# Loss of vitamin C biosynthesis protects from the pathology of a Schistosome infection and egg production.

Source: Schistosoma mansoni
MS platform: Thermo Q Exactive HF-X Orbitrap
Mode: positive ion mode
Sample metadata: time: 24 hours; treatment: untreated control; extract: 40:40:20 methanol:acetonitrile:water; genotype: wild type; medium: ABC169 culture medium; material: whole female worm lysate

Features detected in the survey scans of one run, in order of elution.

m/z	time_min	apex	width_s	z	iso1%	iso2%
875.792	8.62	1.0e5	7	-	-	-
994.951	8.62	9.8e4	13	-	-	-
412.040	8.62	9.8e4	16	-	-	-
123.080	8.62	7.2e4	21	-	-	-
262.139	8.64	2.4e6	8	1	8	-
235.092	8.64	1.5e6	9	1	11	-
262.103	8.64	1.4e6	27	-	-	-
260.052	8.64	1.2e6	8	-	-	-
304.161	8.64	1.2e6	15	-	-	-
277.138	8.64	6.4e5	8	-	-	-
407.074	8.64	5.2e5	9	1	28	-
79.990	8.64	4.1e5	16	-	-	-
198.097	8.64	3.1e5	11	-	-	-
257.073	8.64	2.9e5	9	-	-	-
310.112	8.64	2.7e5	9	-	-	-
282.034	8.64	2.7e5	8	-	-	-
109.076	8.64	2.4e5	22	-	-	-
314.095	8.64	2.3e5	8	-	-	-
157.073	8.64	2.1e5	25	-	-	-
279.154	8.64	1.9e5	11	-	-	-
341.106	8.64	1.7e5	10	-	-	-
245.076	8.64	1.6e5	10	-	-	-
277.158	8.64	1.6e5	16	-	-	-
140.010	8.64	1.5e5	14	-	-	-
401.149	8.64	1.5e5	9	-	-	-
319.124	8.64	1.4e5	8	-	-	-
543.130	8.64	1.4e5	9	-	-	-
409.111	8.64	1.3e5	7	-	-	-
239.068	8.64	1.2e5	5	-	-	-
473.226	8.64	1.1e5	8	-	-	-
587.192	8.64	7.1e4	9	-	-	-
187.107	8.64	6.6e4	8	-	-	-
333.176	8.64	6.4e4	9	-	-	-
191.066	8.66	5.3e5	8	-	-	-
522.201	8.66	2.3e5	7	-	-	-
105.042	8.66	2.3e5	15	-	-	-
219.133	8.66	2.2e5	10	-	-	-
81.045	8.66	2.0e5	70	-	-	-
273.047	8.66	1.7e5	10	-	-	-
277.061	8.66	1.4e5	11	-	-	-
213.047	8.66	1.1e5	9	-	-	-
204.134	8.68	1.8e6	11	1	7	-
292.113	8.68	8.2e5	10	1	13	-
170.092	8.68	7.0e5	70	-	-	-
247.139	8.68	1.8e5	9	-	-	-
888.190	8.68	1.5e5	19	-	-	-
252.072	8.68	1.5e5	18	-	-	-
72.081	8.68	1.0e5	15	-	-	-
258.144	8.68	1.0e5	15	-	-	-
348.186	8.68	8.4e4	8	-	-	-
284.084	8.70	6.0e5	13	-	-	-
314.073	8.70	4.4e5	7	-	-	-
384.114	8.70	3.4e5	11	-	-	-
298.100	8.70	3.3e5	7	-	-	-
156.080	8.70	3.0e5	17	-	-	-
156.041	8.70	1.7e5	9	-	-	-
88.021	8.70	1.7e5	25	-	-	-
156.113	8.70	1.6e5	25	-	-	-
245.056	8.70	1.6e5	6	-	-	-
355.010	8.70	8.5e4	10	-	-	-
729.364	8.70	8.0e4	11	-	-	-
156.083	8.70	6.9e4	11	-	-	-
276.155	8.72	1.5e6	10	-	-	-
300.058	8.72	6.6e5	10	-	-	-
156.080	8.72	3.2e5	8	-	-	-
261.030	8.72	1.3e5	8	-	-	-
270.069	8.72	1.2e5	19	-	-	-
225.397	8.72	1.1e5	10	-	-	-
239.148	8.72	7.9e4	10	-	-	-
879.439	8.72	5.7e4	13	-	-	-
263.106	8.74	1.4e5	19	-	-	-
156.082	8.74	1.3e5	8	-	-	-
963.463	8.74	1.1e5	11	-	-	-
875.968	8.74	9.9e4	10	-	-	-
87.044	8.74	9.7e4	33	-	-	-
994.725	8.74	8.6e4	14	-	-	-
398.127	8.74	8.5e4	10	-	-	-
232.140	8.76	1.2e6	13	-	-	-
223.074	8.76	5.6e5	17	-	-	-
338.613	8.76	5.4e5	9	2	21	-
254.076	8.76	1.9e5	9	-	-	-
209.058	8.76	1.8e5	23	-	-	-
333.167	8.76	1.4e5	13	-	-	-
82.052	8.76	1.3e5	33	-	-	-
242.076	8.77	1.6e6	6	1	8	-
349.102	8.77	2.8e5	10	-	-	-
289.161	8.77	2.2e5	9	-	-	-
295.149	8.77	1.4e5	17	-	-	-
503.130	8.77	1.3e5	7	-	-	-
284.052	8.77	1.2e5	17	-	-	-
74.061	8.77	1.1e5	26	-	-	-
604.040	8.77	1.0e5	11	-	-	-
262.050	8.77	1.0e5	21	-	-	-
729.613	8.77	1.0e5	11	2	134	-
187.071	8.77	9.6e4	8	-	-	-
210.997	8.77	7.4e4	10	-	-	-
265.111	8.79	1.7e6	30	1	10	-
376.170	8.79	2.3e5	10	-	-	-
456.161	8.79	2.2e5	18	1	36	-
459.207	8.79	1.6e5	9	-	-	-
270.147	8.79	1.5e5	14	-	-	-
320.020	8.79	1.3e5	16	-	-	-
598.032	8.79	1.3e5	9	-	-	-
173.021	8.79	1.2e5	18	-	-	-
144.927	8.79	9.0e4	6	-	-	-
349.134	8.79	8.4e4	9	-	-	-
118.065	8.79	8.2e4	18	-	-	-
215.093	8.79	4.6e4	10	-	-	-
582.058	8.81	3.9e5	19	1	20	-
430.087	8.81	8.4e4	48	-	-	-
87.055	8.81	7.1e4	22	-	-	-
129.102	8.81	7.0e4	14	-	-	-
357.054	8.83	2.6e5	13	-	-	-
221.076	8.83	2.1e5	31	-	-	-
159.076	8.83	7.3e4	17	-	-	-
431.084	8.83	6.2e4	11	-	-	-
175.082	8.85	1.1e5	13	-	-	-
228.232	8.85	6.6e4	14	-	-	-
335.073	8.87	1.7e6	11	1	7	-
278.097	8.87	9.5e4	14	-	-	-
202.107	8.87	9.0e4	133	-	-	-
664.114	8.87	5.7e4	7	-	-	-
447.066	8.89	8.0e5	10	-	-	-
122.071	8.89	7.4e5	31	-	-	-
248.087	8.89	4.4e5	15	-	-	-
217.081	8.89	2.4e5	9	-	-	-
110.060	8.89	1.4e5	8	-	-	-
199.107	8.89	1.4e5	81	-	-	-
207.017	8.89	7.4e4	9	-	-	-
425.043	8.89	7.1e4	13	-	-	-
324.058	8.91	9.2e5	9	-	-	-
325.042	8.91	5.7e5	9	-	-	-
331.053	8.91	1.7e5	9	-	-	-
415.137	8.91	1.3e5	9	-	-	-
267.107	8.91	9.2e4	15	-	-	-
112.050	8.93	8.4e5	9	-	-	-
346.039	8.93	2.2e5	11	-	-	-
347.024	8.93	1.3e5	27	-	-	-
117.102	8.93	8.7e4	17	-	-	-
130.159	8.93	8.2e4	5	-	-	-
155.081	8.93	8.2e4	75	-	-	-
140.002	8.93	7.7e4	14	-	-	-
469.048	8.93	7.1e4	7	-	-	-
190.107	8.93	6.6e4	5	-	-	-
492.239	8.95	1.5e5	16	-	-	-
729.615	8.95	1.2e5	9	-	-	-
448.069	8.95	1.2e5	10	-	-	-
305.108	8.95	1.1e5	10	-	-	-
341.217	8.95	9.7e4	18	-	-	-
391.283	8.95	9.1e4	13	-	-	-
259.113	8.95	8.8e4	21	-	-	-
811.600	8.95	8.5e4	15	-	-	-
215.102	8.95	8.2e4	15	-	-	-
114.073	8.95	7.8e4	13	-	-	-
126.055	8.97	3.8e5	61	-	-	-
347.166	8.97	2.1e5	11	-	-	-
337.171	8.97	1.8e5	13	-	-	-
244.092	8.97	1.7e5	7	-	-	-
355.011	8.97	1.5e5	9	-	-	-
178.122	8.97	9.4e4	14	-	-	-
357.007	8.97	9.0e4	5	-	-	-
167.048	8.97	6.7e4	9	-	-	-
376.145	8.98	2.2e5	13	-	-	-
951.152	8.98	1.1e5	19	-	-	-
111.044	8.98	8.0e4	7	-	-	-
465.181	9.00	1.2e5	9	-	-	-
167.081	9.00	8.7e4	13	-	-	-
127.039	9.00	8.6e4	17	-	-	-
608.086	9.02	1.5e6	15	1	18	4
138.055	9.02	1.0e6	14	-	-	-
186.076	9.02	9.8e5	11	-	-	-
630.068	9.02	5.3e5	18	1	25	-
346.125	9.02	2.9e5	11	-	-	-
875.967	9.02	2.8e5	8	-	-	-
411.159	9.02	2.8e5	15	-	-	-
405.008	9.02	2.6e5	13	-	-	-
426.990	9.02	2.4e5	18	-	-	-
160.060	9.02	2.2e5	19	-	-	-
652.050	9.02	2.2e5	15	-	-	-
646.042	9.02	2.0e5	11	-	-	-
994.283	9.02	1.2e5	8	3	137	-
668.024	9.02	1.2e5	19	-	-	-
349.017	9.02	9.8e4	6	-	-	-
808.582	9.02	8.7e4	19	-	-	-
369.121	9.02	8.6e4	8	-	-	-
156.080	9.02	7.9e4	8	-	-	-
464.233	9.04	1.9e5	11	-	-	-
350.014	9.04	1.5e5	8	-	-	-
182.081	9.04	1.1e5	40	-	-	-
226.154	9.06	2.2e6	26	1	9	-
204.086	9.06	2.2e6	11	1	6	-
144.982	9.06	8.6e5	81	-	-	-
118.122	9.06	7.4e5	138	-	-	-
342.139	9.06	6.5e5	10	1	16	-
144.065	9.06	4.7e5	18	-	-	-
96.044	9.06	4.2e5	16	-	-	-
134.117	9.06	3.9e5	22	-	-	-
962.859	9.06	3.7e5	8	-	-	-
209.128	9.06	2.7e5	25	-	-	-
768.120	9.06	2.4e5	16	-	-	-
451.165	9.06	1.8e5	11	-	-	-
950.709	9.06	1.7e5	23	-	-	-
338.075	9.06	1.7e5	8	-	-	-
383.216	9.06	1.6e5	10	-	-	-
98.060	9.06	1.6e5	31	-	-	-
168.065	9.06	1.4e5	11	-	-	-
625.113	9.06	1.2e5	16	-	-	-
222.054	9.06	1.0e5	21	-	-	-
81.033	9.06	9.2e4	18	-	-	-
130.159	9.06	9.1e4	14	-	-	-
496.140	9.06	9.1e4	7	-	-	-
105.110	9.06	8.9e4	6	-	-	-
137.065	9.06	8.1e4	9	-	-	-
1035.115	9.06	6.3e4	10	-	-	-
963.160	9.08	4.2e5	6	-	-	-
875.784	9.08	3.1e5	7	-	-	-
963.263	9.08	3.0e5	13	-	-	-
810.598	9.08	1.7e5	26	-	-	-
963.764	9.08	1.3e5	11	-	-	-
963.663	9.08	1.3e5	14	-	-	-
951.263	9.08	1.0e5	8	-	-	-
82.065	9.08	8.3e4	7	-	-	-
95.085	9.08	7.4e4	14	-	-	-
212.164	9.08	6.3e4	11	-	-	-
253.008	9.10	1.4e5	21	-	-	-
72.081	9.10	5.4e4	10	-	-	-
212.038	9.12	2.0e5	11	-	-	-
466.994	9.12	1.3e5	11	-	-	-
107.060	9.12	9.7e4	28	-	-	-
239.148	9.12	7.3e4	14	-	-	-
962.961	9.14	4.7e5	8	-	-	-
875.693	9.14	2.7e5	16	-	-	-
212.037	9.14	2.1e5	15	-	-	-
950.930	9.14	1.6e5	22	-	-	-
397.144	9.14	1.5e5	14	-	-	-
248.052	9.14	1.3e5	7	-	-	-
120.080	9.14	1.2e5	82	-	-	-
319.160	9.14	1.1e5	17	-	-	-
313.174	9.14	1.1e5	33	-	-	-
108.044	9.14	1.1e5	18	-	-	-
589.949	9.14	8.4e4	8	-	-	-
87.044	9.14	6.6e4	17	-	-	-
284.221	9.14	5.5e4	9	-	-	-
97.028	9.16	7.1e5	22	-	-	-
146.027	9.16	1.5e5	11	-	-	-
213.093	9.16	1.1e5	8	-	-	-
118.064	9.16	1.0e5	11	-	-	-
760.582	9.16	8.8e4	42	-	-	-
107.009	9.16	8.0e4	13	-	-	-
75.100	9.16	7.5e4	25	-	-	-
291.129	9.17	7.4e5	10	-	-	-
639.122	9.17	6.2e5	9	1	19	-
192.032	9.17	5.2e5	9	-	-	-
491.031	9.17	3.7e5	15	1	26	-
506.012	9.17	2.8e5	9	-	-	-
194.084	9.17	2.4e5	23	-	-	-
875.604	9.17	2.3e5	8	-	-	-
487.973	9.17	2.2e5	16	-	-	-
107.007	9.17	1.6e5	13	-	-	-
994.506	9.17	1.5e5	10	-	-	-
362.130	9.17	1.5e5	13	-	-	-
962.661	9.17	1.3e5	14	-	-	-
875.421	9.17	1.2e5	25	-	-	-
893.018	9.17	1.1e5	6	-	-	-
875.334	9.17	8.7e4	9	-	-	-
129.102	9.17	7.5e4	29	-	-	-
247.093	9.17	7.3e4	11	-	-	-
488.002	9.17	7.2e4	9	-	-	-
173.091	9.17	5.0e4	9	-	-	-
855.064	9.19	9.7e5	9	1	26	-
465.991	9.19	7.5e5	16	-	-	-
98.984	9.19	4.2e5	41	-	-	-
877.046	9.19	3.7e5	11	1	23	-
963.463	9.19	2.6e5	9	-	-	-
261.036	9.19	2.3e5	16	-	-	-
278.063	9.19	1.8e5	13	-	-	-
137.045	9.19	1.7e5	13	-	-	-
963.561	9.19	1.5e5	13	-	-	-
125.107	9.19	1.4e5	10	-	-	-
168.068	9.19	1.2e5	7	-	-	-
547.981	9.19	1.1e5	9	-	-	-
216.122	9.19	9.4e4	39	-	-	-
699.253	9.19	6.1e4	11	-	-	-
963.363	9.21	3.4e5	13	-	-	-
283.018	9.21	2.7e5	15	-	-	-
875.511	9.21	1.9e5	6	-	-	-
899.028	9.21	1.9e5	7	-	-	-
962.762	9.21	1.6e5	22	-	-	-
349.053	9.21	1.5e5	16	-	-	-
213.123	9.21	1.3e5	11	-	-	-
212.112	9.21	1.3e5	15	-	-	-
212.077	9.21	8.8e4	10	-	-	-
710.045	9.21	6.6e4	5	-	-	-
109.028	9.23	4.0e5	10	-	-	-
471.999	9.23	3.3e5	16	-	-	-
81.033	9.23	7.6e4	15	-	-	-
963.064	9.25	3.1e5	24	-	-	-
212.089	9.25	2.5e5	17	-	-	-
875.877	9.25	2.1e5	8	-	-	-
74.060	9.25	1.3e5	23	-	-	-
331.053	9.25	8.3e4	8	-	-	-
212.043	9.27	5.5e5	9	-	-	-
262.906	9.27	9.1e4	29	-	-	-
87.055	9.27	4.8e4	8	-	-	-
262.139	9.29	2.9e5	11	-	-	-
195.122	9.29	1.2e5	17	-	-	-
428.096	9.29	1.1e5	25	-	-	-
278.880	9.29	8.2e4	25	-	-	-
965.565	9.29	8.1e4	9	-	-	-
158.153	9.29	7.3e4	20	-	-	-
154.086	9.29	6.6e4	6	-	-	-
290.144	9.31	1.9e5	11	-	-	-
424.155	9.31	1.3e5	18	-	-	-
142.948	9.33	2.8e5	25	-	-	-
243.026	9.33	2.6e5	14	-	-	-
304.160	9.33	2.3e5	8	-	-	-
314.148	9.33	1.3e5	17	-	-	-
76.076	9.33	1.2e5	21	-	-	-
469.203	9.33	9.7e4	13	-	-	-
103.061	9.35	1.4e6	20	-	-	-
427.094	9.35	7.2e5	28	-	-	-
276.154	9.35	1.5e5	7	-	-	-
449.076	9.35	1.1e5	11	-	-	-
237.015	9.35	8.4e4	10	-	-	-
219.005	9.37	2.1e5	9	-	-	-
876.061	9.37	1.6e5	8	-	-	-
86.035	9.37	1.1e5	15	-	-	-
273.036	9.37	7.2e4	13	-	-	-
158.921	9.39	1.9e5	31	-	-	-
180.903	9.39	9.6e4	14	-	-	-
111.044	9.39	9.2e4	38	-	-	-
802.896	9.39	8.5e4	9	-	-	-
492.007	9.39	8.2e4	10	-	-	-
104.992	9.39	7.0e4	7	-	-	-
313.028	9.40	9.7e4	17	-	-	-
951.267	9.40	9.3e4	14	-	-	-
303.046	9.40	8.5e4	20	-	-	-
164.929	9.42	9.8e4	21	-	-	-
994.504	9.42	7.0e4	8	-	-	-
112.075	9.44	7.5e4	38	-	-	-
239.105	9.46	1.9e6	5	-	-	-
258.109	9.46	1.3e6	7	-	-	-
225.396	9.46	2.2e5	14	-	-	-
182.081	9.46	1.9e5	5	-	-	-
602.237	9.46	1.5e5	11	-	-	-
220.925	9.46	1.5e5	6	-	-	-
373.097	9.46	1.5e5	36	-	-	-
875.783	9.46	1.1e5	5	-	-	-
346.046	9.46	1.0e5	18	-	-	-
121.064	9.46	9.8e4	39	-	-	-
370.072	9.46	9.8e4	15	-	-	-
365.105	9.46	9.7e4	18	-	-	-
198.123	9.46	8.5e4	14	-	-	-
377.165	9.46	8.4e4	11	-	-	-
391.283	9.46	7.7e4	21	-	-	-
225.042	9.46	7.6e4	11	-	-	-
300.471	9.46	7.4e4	25	-	-	-
145.097	9.46	7.4e4	11	-	-	-
137.065	9.46	7.2e4	24	-	-	-
367.064	9.46	6.2e4	7	-	-	-
196.877	9.46	6.2e4	8	-	-	-
167.048	9.46	6.0e4	10	-	-	-
171.076	9.46	5.5e4	6	-	-	-
206.077	9.46	5.5e4	15	-	-	-
215.094	9.46	5.3e4	7	-	-	-
112.087	9.48	1.8e6	26	-	-	-
123.084	9.48	2.0e5	15	-	-	-
136.086	9.48	8.4e4	29	-	-	-
319.071	9.48	4.6e4	8	-	-	-
452.319	9.48	4.4e4	14	-	-	-
433.330	9.48	3.9e4	9	-	-	-
212.100	9.50	2.6e5	22	-	-	-
875.965	9.50	8.6e4	6	-	-	-
156.087	9.50	6.0e4	20	-	-	-
123.080	9.50	5.6e4	18	-	-	-
156.073	9.52	1.7e5	22	-	-	-
304.078	9.52	1.1e5	9	-	-	-
373.228	9.52	8.7e4	14	-	-	-
235.080	9.52	7.4e4	34	-	-	-
772.270	9.52	7.2e4	31	-	-	-
159.076	9.52	6.3e4	30	-	-	-
226.179	9.54	2.3e5	39	-	-	-
93.044	9.54	1.9e5	40	-	-	-
376.170	9.54	1.8e5	10	-	-	-
178.992	9.54	1.2e5	9	-	-	-
75.100	9.54	7.2e4	6	-	-	-
194.966	9.54	7.1e4	6	-	-	-
950.823	9.56	1.4e5	5	-	-	-
310.086	9.56	8.8e4	17	-	-	-
252.048	9.56	6.8e4	8	-	-	-
178.058	9.56	6.8e4	15	-	-	-
236.148	9.56	4.3e4	6	-	-	-
189.073	9.58	1.0e5	39	-	-	-
72.081	9.58	7.3e4	8	-	-	-
431.084	9.58	6.4e4	9	-	-	-
206.991	9.58	6.0e4	9	-	-	-
562.342	9.58	4.5e4	8	-	-	-
374.154	9.60	3.0e5	32	-	-	-
584.263	9.60	2.0e5	14	-	-	-
1026.849	9.60	8.4e4	7	-	-	-
